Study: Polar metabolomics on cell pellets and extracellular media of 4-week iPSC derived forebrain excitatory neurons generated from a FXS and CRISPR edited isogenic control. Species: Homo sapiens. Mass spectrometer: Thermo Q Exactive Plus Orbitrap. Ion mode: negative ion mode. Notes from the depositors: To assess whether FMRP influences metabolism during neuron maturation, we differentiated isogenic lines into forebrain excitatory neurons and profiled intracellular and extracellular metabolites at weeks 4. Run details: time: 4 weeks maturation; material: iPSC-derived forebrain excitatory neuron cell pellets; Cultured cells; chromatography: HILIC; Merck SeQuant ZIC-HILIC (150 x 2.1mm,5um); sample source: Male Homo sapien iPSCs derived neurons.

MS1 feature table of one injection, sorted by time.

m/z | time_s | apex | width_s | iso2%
117.019 | 34 | 3.3e5 | 6 | -
146.046 | 34 | 1.4e5 | 7 | -
119.035 | 34 | 1.4e5 | 13 | -
192.077 | 34 | 1.1e5 | 9 | -
197.057 | 34 | 1.0e5 | 12 | -
134.054 | 34 | 9.9e4 | 10 | -
188.082 | 34 | 9.8e4 | 12 | -
119.048 | 34 | 9.7e4 | 6 | -
215.068 | 34 | 9.7e4 | 13 | -
186.067 | 34 | 9.6e4 | 12 | -
117.020 | 41 | 2.6e5 | 9 | -
106.043 | 41 | 1.4e5 | 7 | -
134.046 | 46 | 2.8e5 | 16 | -
117.020 | 50 | 2.9e5 | 12 | -
117.019 | 56 | 2.8e5 | 4 | -
106.036 | 57 | 1.2e5 | 14 | -
106.043 | 62 | 1.5e5 | 10 | -
106.043 | 63 | 2.0e5 | 9 | -
148.087 | 63 | 1.2e5 | 6 | -
174.086 | 63 | 1.0e5 | 9 | -
228.100 | 63 | 9.9e4 | 5 | -
76.987 | 65 | 4.1e5 | 62 | -
134.046 | 65 | 3.1e5 | 10 | -
132.029 | 66 | 1.2e5 | 12 | -
99.008 | 66 | 1.0e5 | 7 | -
117.020 | 67 | 5.5e5 | 12 | -
106.048 | 67 | 2.1e5 | 14 | -
207.052 | 67 | 1.1e5 | 9 | -
181.072 | 67 | 1.0e5 | 25 | -
214.092 | 67 | 9.6e4 | 9 | -
154.086 | 69 | 9.9e4 | 10 | -
188.082 | 70 | 1.6e5 | 20 | -
163.050 | 70 | 1.2e5 | 17 | -
130.050 | 70 | 1.1e5 | 25 | -
71.012 | 70 | 1.0e5 | 80 | -
80.964 | 72 | 7.8e5 | 199 | -
174.049 | 72 | 9.8e4 | 6 | -
181.051 | 73 | 1.9e5 | 12 | -
103.029 | 73 | 1.4e5 | 27 | -
122.054 | 73 | 1.4e5 | 23 | -
148.014 | 73 | 1.3e5 | 13 | -
126.066 | 73 | 1.3e5 | 28 | -
228.100 | 73 | 1.0e5 | 8 | -
192.041 | 73 | 1.0e5 | 17 | -
185.154 | 73 | 9.9e4 | 16 | -
106.036 | 75 | 1.9e5 | 19 | -
136.039 | 75 | 1.1e5 | 7 | -
144.043 | 75 | 9.7e4 | 12 | -
140.034 | 76 | 1.1e5 | 14 | -
121.028 | 78 | 3.3e5 | 7 | -
132.029 | 78 | 1.4e5 | 6 | -
194.905 | 78 | 1.2e5 | 9 | -
170.996 | 78 | 1.1e5 | 17 | -
167.057 | 80 | 2.4e5 | 84 | -
125.054 | 80 | 1.2e5 | 25 | -
188.046 | 80 | 1.1e5 | 26 | -
111.008 | 80 | 1.0e5 | 6 | -
173.065 | 85 | 1.3e5 | 13 | -
171.030 | 85 | 1.3e5 | 12 | -
219.052 | 85 | 9.7e4 | 6 | -
121.028 | 86 | 3.2e5 | 4 | -
214.092 | 89 | 1.0e5 | 17 | -
95.979 | 89 | 1.0e5 | 7 | -
121.028 | 91 | 3.0e5 | 6 | -
133.065 | 91 | 1.1e5 | 29 | -
100.984 | 91 | 1.0e5 | 6 | -
154.025 | 93 | 1.0e5 | 7 | -
160.062 | 95 | 6.8e5 | 122 | -
122.071 | 95 | 4.1e5 | 142 | -
97.003 | 95 | 4.0e5 | 120 | -
94.040 | 95 | 3.6e5 | 122 | -
84.019 | 95 | 2.4e5 | 46 | -
181.051 | 95 | 2.4e5 | 26 | -
188.082 | 95 | 2.3e5 | 43 | -
139.061 | 95 | 2.2e5 | 71 | -
192.088 | 95 | 2.1e5 | 13 | -
216.052 | 95 | 2.0e5 | 46 | -
72.008 | 95 | 1.8e5 | 62 | -
120.043 | 95 | 1.7e5 | 7 | -
194.057 | 95 | 1.6e5 | 23 | -
148.014 | 95 | 1.5e5 | 22 | -
167.045 | 95 | 1.4e5 | 53 | -
203.068 | 95 | 1.3e5 | 25 | -
214.092 | 95 | 1.2e5 | 7 | -
112.014 | 95 | 1.2e5 | 32 | -
138.019 | 95 | 1.1e5 | 22 | -
245.068 | 95 | 9.5e4 | 4 | -
96.008 | 96 | 7.2e5 | 145 | -
137.046 | 96 | 4.4e5 | 139 | -
121.028 | 96 | 2.8e5 | 7 | -
131.060 | 96 | 2.4e5 | 36 | -
222.078 | 96 | 2.3e5 | 43 | -
189.089 | 96 | 2.1e5 | 72 | -
182.056 | 96 | 1.9e5 | 23 | -
139.014 | 96 | 1.9e5 | 51 | -
181.072 | 96 | 1.8e5 | 13 | -
208.062 | 96 | 1.7e5 | 13 | -
204.052 | 96 | 1.6e5 | 42 | -
145.059 | 96 | 1.5e5 | 46 | -
185.057 | 96 | 1.5e5 | 17 | -
129.030 | 96 | 1.4e5 | 12 | -
207.052 | 96 | 1.4e5 | 12 | -
202.109 | 96 | 1.4e5 | 10 | -
126.066 | 96 | 1.3e5 | 23 | -
96.019 | 96 | 1.2e5 | 17 | -
188.065 | 96 | 1.2e5 | 16 | -
192.041 | 96 | 1.2e5 | 26 | -
178.098 | 96 | 1.1e5 | 7 | -
108.027 | 96 | 1.1e5 | 26 | -
203.076 | 96 | 1.1e5 | 10 | -
134.046 | 98 | 3.2e5 | 17 | -
174.041 | 99 | 2.5e5 | 99 | -
171.031 | 99 | 1.8e5 | 24 | -
284.127 | 99 | 1.6e5 | 10 | -
113.023 | 99 | 1.6e5 | 17 | -
170.996 | 99 | 1.5e5 | 14 | -
130.050 | 99 | 1.4e5 | 16 | -
106.016 | 99 | 1.4e5 | 22 | -
197.046 | 99 | 1.3e5 | 9 | -
163.025 | 99 | 1.3e5 | 22 | -
211.062 | 99 | 1.3e5 | 7 | -
217.109 | 99 | 1.2e5 | 29 | -
126.055 | 99 | 1.2e5 | 40 | -
209.068 | 99 | 1.2e5 | 13 | -
173.065 | 99 | 1.2e5 | 17 | -
204.077 | 99 | 1.2e5 | 6 | -
143.082 | 99 | 1.2e5 | 14 | -
228.052 | 99 | 1.0e5 | 7 | -
245.116 | 100 | 1.2e5 | 30 | -
119.035 | 101 | 3.2e5 | 59 | -
106.044 | 101 | 2.5e5 | 10 | -
103.029 | 101 | 2.0e5 | 26 | -
160.087 | 101 | 1.8e5 | 53 | -
163.069 | 101 | 1.6e5 | 53 | -
201.041 | 101 | 1.6e5 | 27 | -
147.075 | 101 | 1.6e5 | 49 | -
135.970 | 101 | 1.5e5 | 30 | -
96.032 | 101 | 1.3e5 | 51 | -
148.087 | 101 | 1.3e5 | 42 | -
133.065 | 101 | 1.3e5 | 14 | -
106.004 | 101 | 1.2e5 | 12 | -
178.081 | 101 | 1.2e5 | 27 | -
165.030 | 101 | 1.1e5 | 6 | -
235.083 | 101 | 9.8e4 | 10 | -
164.057 | 102 | 2.2e5 | 35 | -
109.051 | 102 | 1.3e5 | 12 | -
166.025 | 102 | 1.1e5 | 29 | -
143.070 | 104 | 1.2e5 | 10 | -
119.048 | 105 | 2.9e5 | 44 | -
106.036 | 105 | 2.3e5 | 12 | -
85.039 | 105 | 2.0e5 | 63 | -
93.027 | 105 | 1.7e5 | 66 | -
164.071 | 105 | 1.5e5 | 16 | -
212.075 | 105 | 1.0e5 | 10 | -
91.039 | 105 | 9.7e4 | 9 | -
181.072 | 106 | 1.4e5 | 7 | -
146.024 | 106 | 1.3e5 | 17 | -
140.034 | 106 | 1.2e5 | 7 | -
169.061 | 106 | 1.1e5 | 6 | -
120.043 | 106 | 1.1e5 | 7 | -
109.998 | 108 | 9.6e4 | 6 | -
121.028 | 109 | 3.0e5 | 7 | -
190.081 | 109 | 1.5e5 | 49 | -
134.046 | 111 | 3.3e5 | 9 | -
124.059 | 111 | 2.1e5 | 53 | -
208.062 | 111 | 1.4e5 | 12 | -
217.109 | 111 | 1.4e5 | 6 | -
305.127 | 111 | 1.2e5 | 13 | -
242.116 | 111 | 1.1e5 | 4 | -
242.088 | 111 | 1.1e5 | 4 | -
228.100 | 111 | 1.1e5 | 4 | -
260.079 | 111 | 9.9e4 | 6 | -
306.112 | 111 | 9.8e4 | 14 | -
421.227 | 112 | 1.4e5 | 9 | -
158.071 | 114 | 7.2e5 | 122 | -
164.082 | 114 | 7.0e5 | 141 | -
810.531 | 114 | 6.6e5 | 11 | -
838.562 | 114 | 6.1e5 | 11 | -
812.546 | 114 | 4.0e5 | 13 | -
223.074 | 114 | 3.9e5 | 33 | -
149.035 | 114 | 3.8e5 | 122 | -
132.039 | 114 | 3.7e5 | 44 | -
836.546 | 114 | 3.6e5 | 9 | -
252.101 | 114 | 3.4e5 | 84 | -
786.531 | 114 | 3.3e5 | 7 | -
883.536 | 114 | 3.1e5 | 9 | -
788.547 | 114 | 3.1e5 | 10 | -
106.043 | 114 | 3.1e5 | 11 | -
760.515 | 114 | 2.8e5 | 9 | -
141.020 | 114 | 2.7e5 | 14 | -
106.043 | 114 | 2.2e5 | 7 | -
859.536 | 114 | 2.1e5 | 7 | -
144.043 | 114 | 2.1e5 | 14 | -
238.073 | 114 | 2.1e5 | 9 | -
238.085 | 114 | 2.1e5 | 13 | -
148.070 | 114 | 2.1e5 | 42 | -
179.093 | 114 | 2.1e5 | 62 | -
250.085 | 114 | 1.8e5 | 13 | -
134.059 | 114 | 1.8e5 | 30 | -
168.077 | 114 | 1.8e5 | 56 | -
145.015 | 114 | 1.7e5 | 10 | -
72.992 | 114 | 1.7e5 | 7 | -
857.520 | 114 | 1.5e5 | 6 | -
112.003 | 114 | 1.5e5 | 46 | -
273.111 | 114 | 1.5e5 | 25 | -
224.058 | 114 | 1.4e5 | 6 | -
283.132 | 114 | 1.1e5 | 13 | -
317.140 | 114 | 3.0e5 | 9 | -
333.171 | 114 | 1.3e5 | 9 | -
177.041 | 115 | 4.4e5 | 141 | -
180.077 | 115 | 3.4e5 | 141 | -
121.028 | 115 | 3.3e5 | 6 | -
214.109 | 115 | 2.7e5 | 97 | -
170.072 | 115 | 2.4e5 | 115 | -
121.003 | 115 | 2.0e5 | 30 | -
215.057 | 115 | 1.7e5 | 45 | -
205.109 | 115 | 1.7e5 | 45 | -
198.042 | 115 | 1.5e5 | 19 | -
233.068 | 115 | 1.3e5 | 7 | -
125.054 | 115 | 1.3e5 | 30 | -
174.086 | 115 | 1.3e5 | 17 | -
279.112 | 115 | 9.7e4 | 9 | -
229.092 | 115 | 9.6e4 | 4 | -
485.284 | 115 | 1.7e5 | 11 | -
203.093 | 117 | 6.8e5 | 109 | -
176.082 | 117 | 6.2e5 | 135 | -
748.531 | 117 | 4.9e5 | 20 | -
269.249 | 117 | 2.9e5 | 12 | -
764.522 | 117 | 2.8e5 | 10 | -
279.161 | 117 | 2.7e5 | 12 | -
116.034 | 117 | 2.5e5 | 144 | -
178.073 | 117 | 2.3e5 | 69 | -
126.019 | 117 | 2.3e5 | 65 | -
122.054 | 117 | 2.2e5 | 44 | -
244.120 | 117 | 1.9e5 | 13 | -
174.030 | 117 | 1.6e5 | 19 | -
418.777 | 117 | 1.5e5 | 7 | -
290.116 | 117 | 1.2e5 | 10 | -
310.106 | 117 | 1.1e5 | 4 | -
279.127 | 117 | 1.1e5 | 4 | -
314.247 | 117 | 2.1e5 | 10 | -
162.078 | 118 | 7.5e5 | 115 | -
135.019 | 118 | 5.6e5 | 132 | -
750.546 | 118 | 5.4e5 | 26 | -
143.035 | 118 | 5.1e5 | 52 | -
84.027 | 118 | 3.8e5 | 57 | -
447.135 | 118 | 3.4e5 | 10 | -
269.132 | 118 | 3.2e5 | 9 | -
253.218 | 118 | 3.1e5 | 18 | -
768.557 | 118 | 3.1e5 | 28 | -
217.084 | 118 | 3.1e5 | 30 | -
207.088 | 118 | 2.9e5 | 107 | -
164.065 | 118 | 2.7e5 | 19 | -
264.101 | 118 | 2.6e5 | 44 | -
92.013 | 118 | 2.6e5 | 37 | -
215.068 | 118 | 2.5e5 | 32 | -
164.057 | 118 | 2.4e5 | 16 | -
252.074 | 118 | 2.4e5 | 11 | -
175.098 | 118 | 2.2e5 | 14 | -
123.038 | 118 | 2.1e5 | 37 | -
180.041 | 118 | 2.0e5 | 42 | -
206.068 | 118 | 1.9e5 | 50 | -
714.510 | 118 | 1.8e5 | 14 | -
85.003 | 118 | 1.8e5 | 6 | -
175.025 | 118 | 1.8e5 | 35 | -
256.121 | 118 | 1.7e5 | 6 | -
254.116 | 118 | 1.7e5 | 11 | -
868.573 | 118 | 1.7e5 | 10 | -
265.085 | 118 | 1.7e5 | 10 | -
740.524 | 118 | 1.6e5 | 7 | -
173.066 | 118 | 1.6e5 | 10 | -
286.215 | 118 | 1.5e5 | 7 | -
298.047 | 118 | 1.5e5 | 13 | -
221.068 | 118 | 1.3e5 | 9 | -
293.127 | 118 | 1.2e5 | 4 | -
258.111 | 118 | 1.1e5 | 9 | -
297.047 | 118 | 7.8e5 | 16 | -
281.249 | 118 | 4.6e5 | 20 | 37
537.509 | 118 | 1.4e5 | 14 | -
562.522 | 118 | 1.1e5 | 14 | -
166.040 | 119 | 6.7e5 | 21 | -
240.058 | 119 | 5.6e5 | 17 | -
269.213 | 119 | 5.6e5 | 13 | -
722.515 | 119 | 4.6e5 | 20 | -
167.037 | 119 | 4.4e5 | 17 | -
314.078 | 119 | 4.0e5 | 17 | -
297.244 | 119 | 3.7e5 | 13 | -
123.030 | 119 | 3.6e5 | 113 | -
251.105 | 119 | 3.6e5 | 95 | -
240.100 | 119 | 2.2e5 | 27 | -
299.259 | 119 | 2.2e5 | 13 | -
215.105 | 119 | 2.1e5 | 26 | -
176.093 | 119 | 1.9e5 | 56 | -
371.066 | 119 | 1.5e5 | 13 | -
181.072 | 119 | 1.4e5 | 9 | -
292.132 | 119 | 1.2e5 | 13 | -
241.144 | 119 | 1.2e5 | 4 | -
268.069 | 119 | 1.2e5 | 6 | -
248.116 | 119 | 1.1e5 | 6 | -
291.161 | 119 | 1.1e5 | 9 | -
292.096 | 119 | 1.0e5 | 4 | -
248.080 | 120 | 3.2e5 | 11 | -
697.482 | 120 | 1.1e5 | 18 | -
688.493 | 120 | 1.0e5 | 20 | -
241.217 | 121 | 6.9e5 | 13 | -
790.525 | 121 | 5.3e5 | 20 | -
98.035 | 121 | 4.8e5 | 142 | -
224.027 | 121 | 4.2e5 | 16 | -
187.073 | 121 | 3.4e5 | 120 | -
315.076 | 121 | 3.0e5 | 14 | -
842.557 | 121 | 3.0e5 | 18 | -
299.202 | 121 | 2.7e5 | 11 | -
844.573 | 121 | 2.5e5 | 18 | -
110.071 | 121 | 1.8e5 | 39 | -
238.110 | 121 | 1.7e5 | 11 | -
309.171 | 121 | 1.6e5 | 14 | -
336.328 | 121 | 1.5e5 | 14 | -
287.106 | 121 | 1.5e5 | 4 | -
225.025 | 121 | 3.1e5 | 17 | -
239.202 | 121 | 2.0e5 | 10 | -
643.436 | 121 | 1.6e5 | 16 | -
699.497 | 121 | 1.3e5 | 26 | -
669.452 | 121 | 1.2e5 | 17 | -
311.223 | 121 | 1.1e5 | 11 | -
213.186 | 122 | 6.6e5 | 13 | -
645.452 | 122 | 4.0e5 | 18 | -
846.589 | 122 | 3.5e5 | 24 | -
123.066 | 122 | 3.4e5 | 66 | -
536.506 | 122 | 3.3e5 | 15 | -
166.044 | 122 | 2.7e5 | 18 | -
716.526 | 122 | 2.6e5 | 24 | -
181.051 | 122 | 2.3e5 | 16 | -
564.537 | 122 | 2.0e5 | 17 | -
176.065 | 122 | 2.0e5 | 113 | -
233.155 | 122 | 1.8e5 | 13 | -
225.186 | 122 | 1.6e5 | 11 | -
168.077 | 122 | 1.6e5 | 11 | -
233.104 | 122 | 1.5e5 | 7 | -
241.181 | 122 | 1.5e5 | 9 | -
271.228 | 122 | 4.6e5 | 10 | -
674.486 | 122 | 1.7e5 | 26 | -
318.117 | 122 | 1.7e5 | 9 | -
647.467 | 122 | 1.3e5 | 27 | -
619.436 | 122 | 1.0e5 | 18 | -
794.555 | 124 | 6.1e5 | 24 | -
197.154 | 124 | 4.1e5 | 14 | -
671.467 | 124 | 3.6e5 | 17 | -
752.562 | 124 | 3.4e5 | 30 | -
195.139 | 124 | 2.7e5 | 16 | -
283.156 | 124 | 2.7e5 | 11 | -
791.529 | 124 | 2.6e5 | 14 | -
742.541 | 124 | 2.5e5 | 27 | -
870.589 | 124 | 2.5e5 | 14 | -
816.542 | 124 | 2.2e5 | 10 | -
255.197 | 124 | 2.1e5 | 7 | -
769.559 | 124 | 1.6e5 | 6 | -
336.128 | 124 | 1.5e5 | 9 | -
313.239 | 124 | 1.4e5 | 14 | -
281.140 | 124 | 9.8e4 | 11 | -
285.135 | 124 | 9.7e4 | 6 | -
265.109 | 124 | 3.7e5 | 9 | -
251.129 | 124 | 2.1e5 | 12 | -
313.166 | 124 | 1.2e5 | 13 | -
185.154 | 125 | 7.8e5 | 11 | -
207.139 | 125 | 5.8e5 | 13 | -
121.028 | 125 | 3.3e5 | 7 | -
221.155 | 125 | 2.7e5 | 28 | -
239.129 | 125 | 2.6e5 | 15 | -
847.592 | 125 | 1.7e5 | 13 | -
385.166 | 125 | 1.6e5 | 10 | -
251.166 | 125 | 1.4e5 | 11 | -
285.207 | 125 | 1.3e5 | 11 | -
255.124 | 125 | 1.1e5 | 13 | -
295.156 | 125 | 1.0e5 | 10 | -
237.150 | 125 | 5.2e5 | 11 | -
161.060 | 126 | 4.0e5 | 14 | -
673.482 | 126 | 3.7e5 | 24 | -
106.044 | 126 | 2.9e5 | 9 | -
134.054 | 126 | 2.3e5 | 115 | -
401.161 | 126 | 2.2e5 | 10 | -
217.084 | 126 | 2.2e5 | 18 | -
241.121 | 126 | 2.1e5 | 7 | -
139.014 | 126 | 1.9e5 | 30 | -
183.138 | 126 | 1.9e5 | 11 | -
236.142 | 126 | 1.7e5 | 11 | -
245.116 | 126 | 1.4e5 | 7 | -
236.079 | 127 | 3.7e5 | 9 | -
134.046 | 128 | 3.8e5 | 27 | -
417.156 | 128 | 3.1e5 | 11 | -
188.111 | 128 | 2.7e5 | 9 | -
85.003 | 128 | 1.8e5 | 16 | -
219.103 | 128 | 1.7e5 | 7 | -
221.068 | 128 | 1.4e5 | 6 | -
97.028 | 128 | 1.4e5 | 9 | -
101.982 | 128 | 1.3e5 | 7 | -
223.098 | 128 | 1.0e5 | 4 | -
223.134 | 128 | 1.9e5 | 16 | -
121.028 | 129 | 2.6e5 | 10 | -
763.563 | 129 | 2.6e5 | 16 | -
235.134 | 129 | 2.3e5 | 13 | -
